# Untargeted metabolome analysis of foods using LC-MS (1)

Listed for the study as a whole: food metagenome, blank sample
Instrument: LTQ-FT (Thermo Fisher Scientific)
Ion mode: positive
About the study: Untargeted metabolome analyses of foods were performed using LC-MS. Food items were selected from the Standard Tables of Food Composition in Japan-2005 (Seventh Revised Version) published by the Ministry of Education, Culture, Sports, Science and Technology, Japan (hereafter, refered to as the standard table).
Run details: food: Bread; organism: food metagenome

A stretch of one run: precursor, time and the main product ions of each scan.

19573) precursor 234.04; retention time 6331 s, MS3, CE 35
Main peaks (10-100%): 186.0464; 203.7608; 215.9083
Other peaks (0-10%): 173.9861

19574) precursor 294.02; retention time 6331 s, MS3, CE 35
Main peaks (10-100%): 233.9378; 275.9482
Other peaks (0-10%): 174.0711; 257.9409

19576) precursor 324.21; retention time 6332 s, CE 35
Main peaks (10-100%): 233.9741; 268.2364; 269.8261; 288.0148; 305.9800
Other peaks (0-10%): 185.8385; 198.0274; 203.8248; 211.9617; 239.9983; 251.9716; 263.8685

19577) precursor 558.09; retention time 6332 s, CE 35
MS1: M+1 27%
Main peaks (10-100%): 396.1063; 438.0138; 439.1022; 497.8737; 498.9464; 499.8146; 522.4914; 528.2255; 530.8610; 534.1944; 539.6971; 546.7068
Other peaks (0-10%): 306.0911; 447.4795; 468.0672; 476.0215; 511.8771; 538.9631

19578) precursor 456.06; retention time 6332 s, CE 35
Main peaks (10-100%): 275.9738; 294.0703; 336.9155; 395.9833; 396.8921; 438.0796
Other peaks (0-10%): 233.9966; 276.9913; 348.1240; 377.6870; 398.1258; 417.7109; 425.2859; 426.2216; 427.0074; 436.0772; 446.3278; 447.2875

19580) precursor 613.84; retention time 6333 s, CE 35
Main peaks (10-100%): 400.4569; 502.9745; 507.2252; 522.3372; 548.8720; 567.4899; 570.5165

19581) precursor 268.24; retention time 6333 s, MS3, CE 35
Main peaks (10-100%): 212.0583
Other peaks (0-10%): 252.0092

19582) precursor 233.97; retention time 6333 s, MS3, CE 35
Main peaks (10-100%): 185.9359; 203.7984; 215.9886
Other peaks (0-10%): 173.9883

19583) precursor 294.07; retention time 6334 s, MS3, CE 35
Main peaks (10-100%): 234.0398; 276.0204
Other peaks (0-10%): 197.8781; 199.6603; 203.9840; 215.9493; 217.8924; 240.1668; 246.0026; 258.0254

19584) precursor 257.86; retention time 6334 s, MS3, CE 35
Main peaks (10-100%): 133.2508; 143.7187; 181.8776; 199.7337; 227.8026; 230.0287; 235.0403; 239.8427
Other peaks (0-10%): 157.6918; 168.9046; 173.1021; 196.2625; 201.8990; 209.7370; 214.1885

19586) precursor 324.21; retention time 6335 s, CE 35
Main peaks (10-100%): 233.9967; 268.1494; 269.8986; 287.9044; 305.8718
Other peaks (0-10%): 185.8650; 212.1625; 215.8335; 227.8766; 239.9787; 251.9602; 257.8899; 264.0211; 314.6930

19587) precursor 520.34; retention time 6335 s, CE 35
Main peaks (10-100%): 184.0519; 490.4700; 502.4023
Other peaks (0-10%): 264.2682; 452.8615; 461.0308; 469.4340; 476.7453; 478.8417; 481.8553; 491.6655; 497.0893; 498.1147; 499.0440; 504.4547; 505.1513; 507.7280; 511.2783

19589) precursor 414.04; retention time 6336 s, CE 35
Main peaks (10-100%): 294.0623; 324.0786; 340.8081; 351.8751; 353.9054; 367.6970; 369.3563; 370.3332; 372.7371; 383.7001; 384.8209; 390.1911; 391.0824; 395.1152; 396.0530; 400.8134; 404.7055; 405.4657

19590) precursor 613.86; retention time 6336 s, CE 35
Main peaks (10-100%): 433.2033; 443.8983; 474.1960; 481.9579; 503.2637; 518.9662; 524.1819; 545.9070; 550.0079; 557.3673; 560.9075; 569.5509; 573.0204; 587.1738; 595.1378; 596.1831; 604.5121; 606.8452

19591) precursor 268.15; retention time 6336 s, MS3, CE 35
Main peaks (10-100%): 212.1358
Other peaks (0-10%): 252.1065

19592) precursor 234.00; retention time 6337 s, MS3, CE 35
Main peaks (10-100%): 185.8360; 203.7767; 215.9724
Other peaks (0-10%): 157.7990; 173.8804

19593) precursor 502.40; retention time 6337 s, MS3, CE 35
Main peaks (10-100%): 289.6349; 443.3498
Other peaks (0-10%): 301.1711; 367.0019

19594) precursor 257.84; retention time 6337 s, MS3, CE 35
Main peaks (10-100%): 107.0312; 143.7720; 172.9780; 173.9267; 180.0265; 181.8737; 199.7302; 201.8413; 210.0232; 211.8508; 214.0719; 220.0304; 221.8790; 228.0431; 229.9597; 240.0053; 242.5508; 245.5366

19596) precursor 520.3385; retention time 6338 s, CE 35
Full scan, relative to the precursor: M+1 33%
Main peaks (10-100%): 459.8282; 476.1932; 502.3752
Other peaks (0-10%): 184.0552; 468.3898; 474.6669; 478.8015; 479.6696; 482.5638; 487.4308; 488.2971; 490.4603; 491.0743; 494.5110; 496.7217; 499.7632; 500.3729; 511.3903

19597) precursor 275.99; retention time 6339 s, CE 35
Main peaks (10-100%): 169.8786; 173.9351; 181.9520; 197.9843; 200.0044; 203.9739; 210.0356; 211.8022; 215.9026; 217.1201; 227.7960; 229.9391; 234.8648; 240.0903; 245.9785; 246.9901; 258.0805
Other peaks (0-10%): 227.1101

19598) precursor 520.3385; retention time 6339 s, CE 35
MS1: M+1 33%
Main peaks (10-100%): 184.1075; 264.3302; 477.1655; 479.8409; 490.8362; 493.9985; 502.4137; 503.4064; 507.1600; 512.0484
Other peaks (0-10%): 422.9286; 456.8005; 467.8036; 481.9572; 492.8481; 497.3693; 504.0084; 504.9262

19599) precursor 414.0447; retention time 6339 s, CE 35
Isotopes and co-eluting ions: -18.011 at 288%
Main peaks (10-100%): 175.1125; 294.0265; 324.0755; 339.8022; 353.7983; 367.9304; 369.0528; 372.8547; 388.3367; 389.7027; 391.0740; 392.9879; 395.9257; 396.9418; 399.4422; 402.3416; 404.9938; 408.1250

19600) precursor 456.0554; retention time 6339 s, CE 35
Main peaks (10-100%): 276.0060; 294.0835; 396.1439; 397.0280; 426.0312; 438.0645; 446.3823
Other peaks (0-10%): 197.9877; 234.0256; 276.9980; 336.2947; 337.0707; 365.8569; 410.8955; 412.0103; 414.8325; 443.6717; 447.4335

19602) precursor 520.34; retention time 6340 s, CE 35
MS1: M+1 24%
Main peaks (10-100%): 183.9990; 502.4472
Other peaks (0-10%): 370.0840; 430.0486; 459.8700; 461.8171; 463.8216; 473.7016; 479.2238; 482.8142; 489.8905; 490.8417; 491.8415; 495.9620; 498.3995; 504.3296; 510.7844; 511.4238

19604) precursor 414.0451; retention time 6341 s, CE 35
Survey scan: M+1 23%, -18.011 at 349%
Main peaks (10-100%): 159.2020; 294.0821; 324.2668; 340.7567; 356.8772; 360.7614; 367.7740; 369.1159; 372.8168; 383.7163; 386.0086; 404.2786; 405.2395
Other peaks (0-10%): 353.0218; 377.3841

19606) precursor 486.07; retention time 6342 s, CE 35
Main peaks (10-100%): 233.9839; 276.0603; 323.9995; 396.0629; 397.0345; 409.0487; 425.7932; 439.7517; 456.9395; 458.6655; 462.6916; 464.7359; 467.7564; 470.2589; 472.7071; 473.5699; 476.6879; 477.3963

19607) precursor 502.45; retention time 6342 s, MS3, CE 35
Main peaks (10-100%): 264.3381; 443.3487
Other peaks (0-10%): 163.1310; 458.9336; 474.9145; 484.7977

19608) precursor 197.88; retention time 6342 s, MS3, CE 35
Main peaks (10-100%): 140.0488; 141.8531; 153.8065; 167.9111; 169.3996; 170.0000
Other peaks (0-10%): 113.8693; 127.8978; 149.9134; 152.1673; 156.9401; 157.9760; 159.8061; 171.8348; 179.8097; 187.5716

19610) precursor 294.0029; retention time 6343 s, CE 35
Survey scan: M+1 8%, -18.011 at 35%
Main peaks (10-100%): 233.9914; 276.0615
Other peaks (0-10%): 173.8534; 198.0260; 203.9315; 239.8714; 257.8981

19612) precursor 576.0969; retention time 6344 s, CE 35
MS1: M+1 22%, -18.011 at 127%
Main peaks (10-100%): 396.1177; 444.6524; 456.1042; 486.0156; 499.8430; 508.5245; 512.0742; 514.2908; 517.1715; 528.0225; 540.4252; 546.0328; 548.0709; 551.5319; 552.4129; 553.0934; 554.9502; 557.8318

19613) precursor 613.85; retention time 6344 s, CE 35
Main peaks (10-100%): 487.8732; 489.0367; 500.2797; 537.8899; 544.1408; 545.3935; 550.7047; 556.0383; 567.8483; 574.3842; 576.9067; 584.5213; 586.5864; 589.1432; 592.5298; 594.9316; 595.8545; 598.4988

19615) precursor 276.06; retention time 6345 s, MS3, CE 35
Main peaks (10-100%): 169.9133; 173.9241; 198.0184; 199.8752; 203.9966; 209.9416; 215.9093; 217.8107; 227.9425; 240.0074; 246.0353; 258.0074
Other peaks (0-10%): 181.8574; 185.8513; 217.1237; 229.9016; 256.7457; 257.4049

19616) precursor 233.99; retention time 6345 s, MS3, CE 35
Main peaks (10-100%): 216.0225
Other peaks (0-10%): 173.8929; 185.8779; 203.8587

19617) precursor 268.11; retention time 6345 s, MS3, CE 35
Main peaks (10-100%): 212.0024
Other peaks (0-10%): 252.1090

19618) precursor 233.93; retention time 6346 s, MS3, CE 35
Main peaks (10-100%): 185.8743; 203.7689; 215.9952
Other peaks (0-10%): 158.0847; 173.9960; 206.1991

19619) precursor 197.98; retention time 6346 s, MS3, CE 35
Main peaks (10-100%): 139.9001; 141.8253; 167.8063; 169.8801
Other peaks (0-10%): 113.9519; 128.0910; 153.9774; 157.8471; 168.8481; 171.7921; 179.8829

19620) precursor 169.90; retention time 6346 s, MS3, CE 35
Main peaks (10-100%): 111.8815; 113.8608; 139.9612; 141.9223
Other peaks (0-10%): 99.8276; 129.8591; 143.8970; 148.6495

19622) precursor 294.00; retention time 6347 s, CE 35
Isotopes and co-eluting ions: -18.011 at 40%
Main peaks (10-100%): 234.0206; 276.0716
Other peaks (0-10%): 173.9577; 203.9507; 239.9851; 252.8811; 257.8427; 284.7379; 287.9705

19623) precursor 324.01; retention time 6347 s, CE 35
Main peaks (10-100%): 234.0108; 268.1222; 287.9107; 305.9414
Other peaks (0-10%): 185.9141; 203.7762; 212.0070; 251.9241; 257.8873; 264.0239; 269.1834; 269.9035

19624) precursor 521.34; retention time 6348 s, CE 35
Main peaks (10-100%): 462.8917; 476.8331; 479.8633; 482.1607; 487.8163; 492.9775; 494.3240; 502.4512; 503.4846; 506.0163; 507.1454; 511.7053; 512.3481
Other peaks (0-10%): 183.9517; 256.3111; 386.1625; 475.8959; 482.8041

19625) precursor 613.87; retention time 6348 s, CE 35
Main peaks (10-100%): 442.2887; 450.0272; 489.0688; 522.2554; 537.7930; 542.2637; 549.8938; 554.2402; 555.5070; 567.0176; 567.9288; 575.8740; 586.3592; 589.4344; 590.5872; 591.2836; 595.7366; 605.0040

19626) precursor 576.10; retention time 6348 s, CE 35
Main peaks (10-100%): 395.8911; 433.4108; 447.1070; 455.7796; 486.0789; 501.7518; 510.8794; 513.4229; 517.6047; 519.2298; 525.6995; 533.5482; 534.3638; 539.9071; 545.3820; 546.4354; 551.7963; 557.9846

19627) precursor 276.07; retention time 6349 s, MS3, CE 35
Main peaks (10-100%): 169.9468; 173.9041; 181.9834; 197.8820; 199.8961; 209.9569; 215.9651; 227.8884; 239.9297; 245.8310; 257.9677
Other peaks (0-10%): 186.0473; 198.7537; 202.0005; 203.9676; 216.9449; 217.8648; 230.1252

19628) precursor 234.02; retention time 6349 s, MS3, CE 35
Main peaks (10-100%): 215.8626
Other peaks (0-10%): 157.8335; 173.9274

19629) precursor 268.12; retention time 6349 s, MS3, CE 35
Main peaks (10-100%): 212.1563
Other peaks (0-10%): 166.1075; 252.1270

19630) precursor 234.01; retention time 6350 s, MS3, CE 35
Main peaks (10-100%): 215.8512
Other peaks (0-10%): 173.8911; 176.0534; 185.8665; 203.9198

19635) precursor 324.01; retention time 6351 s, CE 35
Main peaks (10-100%): 233.9354; 268.2316; 287.9536; 306.0608
Other peaks (0-10%): 185.9730; 212.1272; 251.9896; 257.9704; 269.8421

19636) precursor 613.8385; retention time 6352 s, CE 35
Main peaks (10-100%): 467.7798; 473.8661; 478.7466; 508.9575; 537.0822; 540.2576; 553.9093; 559.6063; 566.7971; 567.7482; 575.3734; 578.0749; 582.0443; 592.3112; 598.0918; 598.9774; 604.3093
Other peaks (0-10%): 497.6016

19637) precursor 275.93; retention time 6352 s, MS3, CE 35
Main peaks (10-100%): 170.0049; 173.9640; 198.0269; 199.9895; 203.8795; 210.0027; 215.9211; 227.9671; 240.0156; 245.8608; 257.9938
Other peaks (0-10%): 181.9183; 187.9908; 197.4236; 217.2264; 217.8564; 228.9169; 234.9761

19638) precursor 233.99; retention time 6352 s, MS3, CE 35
Main peaks (10-100%): 216.0050
Other peaks (0-10%): 174.1013; 185.8600; 198.1581

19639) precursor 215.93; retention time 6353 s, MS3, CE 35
Main peaks (10-100%): 157.8719; 169.9350; 186.7117; 187.9585; 197.9870
Other peaks (0-10%): 139.9503; 141.8095; 143.8661; 147.7614; 153.9645; 157.0107; 159.6338; 160.9259; 169.1327; 173.8702

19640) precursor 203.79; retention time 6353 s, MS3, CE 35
Main peaks (10-100%): 186.0432; 187.2442

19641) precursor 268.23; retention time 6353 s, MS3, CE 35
Main peaks (10-100%): 212.1213
Other peaks (0-10%): 252.0536

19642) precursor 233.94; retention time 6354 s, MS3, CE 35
Main peaks (10-100%): 185.8796; 215.9659
Other peaks (0-10%): 173.9440; 203.7851

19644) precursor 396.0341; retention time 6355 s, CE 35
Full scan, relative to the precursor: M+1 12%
Main peaks (10-100%): 215.9530; 234.0192; 275.9404; 294.0895; 306.1349; 335.9868; 336.9600; 378.0455
Other peaks (0-10%): 276.9599; 284.1010; 302.1096; 320.0229; 337.8893; 359.7716; 366.0552; 369.8005; 376.7538; 381.0075

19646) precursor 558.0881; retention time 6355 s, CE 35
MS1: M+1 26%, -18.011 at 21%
Main peaks (10-100%): 395.9680; 437.9575; 439.0165; 468.0779; 497.8348; 498.9603; 519.9630; 539.7720
Other peaks (0-10%): 439.7114; 475.9919; 479.2965; 506.4922; 529.6181; 532.0618; 534.0214; 539.0396; 542.7573; 548.1606

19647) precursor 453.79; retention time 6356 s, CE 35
Main peaks (10-100%): 363.8211; 408.8163
Other peaks (0-10%): 354.9013; 364.8795; 379.8625; 393.9133; 417.4104; 419.0962; 424.6545; 425.8336; 435.2443; 436.0039; 438.7678; 440.7926; 445.1529

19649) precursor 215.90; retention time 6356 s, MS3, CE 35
Main peaks (10-100%): 157.8834; 169.8641; 186.7365; 187.8843; 197.9543
Other peaks (0-10%): 139.9258; 141.9673; 143.8859; 153.9491; 160.9191

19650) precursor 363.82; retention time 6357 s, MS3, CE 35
Main peaks (10-100%): 318.9235; 319.7944
Other peaks (0-10%): 291.8754; 320.8295; 336.2927

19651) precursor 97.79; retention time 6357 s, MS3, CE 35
Main peaks (10-100%): 56.8154

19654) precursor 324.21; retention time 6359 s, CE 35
Main peaks (10-100%): 233.9601; 268.1533; 269.7860; 287.9826; 305.9374
Other peaks (0-10%): 185.8883; 212.0442; 227.8980; 239.9456; 251.9507; 257.9343; 263.8903; 294.7104; 315.0463

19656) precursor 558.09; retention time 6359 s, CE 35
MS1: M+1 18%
Main peaks (10-100%): 294.3502; 438.9601; 468.3493; 497.8882; 499.0848; 511.2216; 520.5390; 527.5706; 543.9821
Other peaks (0-10%): 305.9233; 396.0930; 439.7078; 476.9218; 484.0820; 501.1546; 535.0809; 540.0064; 548.4547

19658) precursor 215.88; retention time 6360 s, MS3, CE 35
Main peaks (10-100%): 157.8958; 169.3005; 169.9257; 185.8718; 186.8668; 187.9004; 197.9046
Other peaks (0-10%): 111.8374; 131.8105; 139.8894; 141.7764; 143.8730; 147.9577; 156.9187; 160.8580; 171.9244; 173.8518

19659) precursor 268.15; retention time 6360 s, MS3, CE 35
Main peaks (10-100%): 212.0608
Other peaks (0-10%): 252.0786

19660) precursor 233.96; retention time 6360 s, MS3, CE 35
Main peaks (10-100%): 203.8398; 215.8991
Other peaks (0-10%): 173.8440; 185.9807

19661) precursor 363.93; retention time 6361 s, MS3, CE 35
Main peaks (10-100%): 318.8383; 319.8554
Other peaks (0-10%): 273.8693; 291.9149; 353.4310

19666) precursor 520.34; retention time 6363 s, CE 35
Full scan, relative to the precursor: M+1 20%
Main peaks (10-100%): 183.9231; 461.9368; 481.9144; 501.6584; 502.5213; 504.7532
Other peaks (0-10%): 325.1507; 449.4823; 462.7486; 503.2640; 511.2906

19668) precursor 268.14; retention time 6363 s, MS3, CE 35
Main peaks (10-100%): 212.1423
Other peaks (0-10%): 252.1393

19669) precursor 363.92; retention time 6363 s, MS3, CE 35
Main peaks (10-100%): 318.8572; 319.9080
Other peaks (0-10%): 273.7325; 291.8337; 336.5529

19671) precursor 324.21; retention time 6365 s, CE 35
Main peaks (10-100%): 233.9789; 268.1840; 288.0087
Other peaks (0-10%): 185.9496; 240.0612; 258.0130; 263.9637; 269.8743; 306.0580; 314.9174

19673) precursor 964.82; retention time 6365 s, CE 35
Main peaks (10-100%): 283.9354; 343.1611; 730.3264; 802.8521; 805.0643

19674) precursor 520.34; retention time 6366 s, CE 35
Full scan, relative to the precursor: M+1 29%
Main peaks (10-100%): 183.8997; 280.2742; 451.4170; 453.1556; 473.6706; 475.1414; 481.8007; 502.6043
Other peaks (0-10%): 435.9573

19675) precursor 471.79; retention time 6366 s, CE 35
Main peaks (10-100%): 366.9636; 387.7317; 400.2198; 402.1534; 412.7733; 414.0441; 423.8983; 425.3409; 426.1321; 429.0080; 430.4357; 431.4317; 439.4113; 442.4632; 446.6957; 453.7936; 461.3440
Other peaks (0-10%): 336.1055

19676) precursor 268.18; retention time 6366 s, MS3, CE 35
Main peaks (10-100%): 212.0577
Other peaks (0-10%): 252.2470
